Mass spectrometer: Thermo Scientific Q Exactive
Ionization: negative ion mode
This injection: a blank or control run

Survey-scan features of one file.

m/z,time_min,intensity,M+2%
294.904,3.79,2.8e4,-
103.004,3.81,1.3e5,-
121.039,3.81,2.6e4,-
243.899,3.84,2.2e5,-
121.039,3.89,2.3e4,-
93.009,3.90,2.0e4,-
113.989,3.93,3.4e4,-
140.994,3.93,3.3e4,-
121.073,3.94,5.5e4,-
83.049,3.94,5.0e4,-
227.202,3.98,7.5e4,-
191.859,3.98,1.8e4,-
182.921,3.99,2.4e4,-
121.039,4.02,2.8e4,-
118.023,4.05,1.9e4,-
140.994,4.07,4.2e4,-
167.016,4.08,9.3e4,-
310.935,4.08,3.1e4,-
120.988,4.09,5.0e4,-
119.077,4.09,2.8e4,-
204.942,4.11,2.8e4,-
83.001,4.12,4.2e4,-
118.994,4.12,3.1e4,-
85.974,4.12,3.0e4,-
182.921,4.13,2.7e4,-
258.987,4.14,1.9e4,-
83.049,4.16,5.0e4,-
123.036,4.16,3.0e4,-
168.013,4.17,2.0e5,-
119.076,4.17,3.9e4,-
112.015,4.17,2.0e4,-
161.936,4.20,4.0e4,-
117.929,4.20,3.0e4,-
201.983,4.20,2.6e4,-
142.925,4.21,3.3e4,-
158.941,4.21,1.8e4,-
86.025,4.22,2.9e4,-
159.939,4.23,1.0e5,-
120.988,4.25,4.9e4,-
118.993,4.25,3.5e4,-
253.079,4.25,2.9e4,-
289.948,4.25,2.0e4,-
151.023,4.27,6.4e4,-
141.036,4.27,2.1e4,-
114.936,4.28,8.3e4,-
85.974,4.28,3.6e4,-
150.026,4.29,2.8e4,-
140.964,4.30,2.0e5,-
182.922,4.30,4.2e4,-
159.869,4.30,2.1e4,-
307.078,4.33,2.2e4,-
219.027,4.34,2.7e4,-
168.067,4.34,2.6e4,-
85.004,4.35,4.8e4,-
87.003,4.35,2.4e4,-
109.041,4.36,1.2e5,-
403.234,4.36,2.3e4,-
192.035,4.36,2.1e4,-
183.037,4.37,7.8e4,-
98.949,4.37,3.8e4,-
218.031,4.37,3.4e4,-
195.077,4.37,3.3e4,-
368.156,4.37,3.0e4,-
139.051,4.37,2.7e4,-
115.021,4.37,2.6e4,-
85.974,4.37,2.6e4,-
170.082,4.37,2.5e4,-
165.067,4.37,2.5e4,-
380.156,4.37,2.3e4,-
287.114,4.37,2.2e4,-
120.988,4.37,2.2e4,-
438.198,4.37,2.2e4,-
244.119,4.37,1.9e4,-
466.229,4.37,1.8e4,-
121.066,4.37,1.8e4,-
103.025,4.38,1.2e5,-
277.129,4.38,1.0e5,-
231.087,4.38,9.3e4,-
200.023,4.38,4.0e4,-
163.988,4.38,3.9e4,-
180.034,4.38,3.7e4,-
391.198,4.38,3.5e4,-
421.245,4.38,2.8e4,-
197.049,4.38,2.7e4,-
331.140,4.38,2.7e4,-
119.976,4.38,2.4e4,-
193.031,4.38,2.0e4,-
259.155,4.38,2.0e4,-
174.024,4.38,2.0e4,-
363.166,4.38,1.9e4,-
186.085,4.38,1.9e4,-
123.057,4.39,1.1e5,-
275.150,4.39,5.4e4,-
105.955,4.39,4.5e4,-
139.015,4.39,3.9e4,-
120.017,4.39,3.6e4,-
433.244,4.39,2.8e4,-
321.192,4.39,2.7e4,-
196.025,4.39,2.5e4,-
124.040,4.39,2.5e4,-
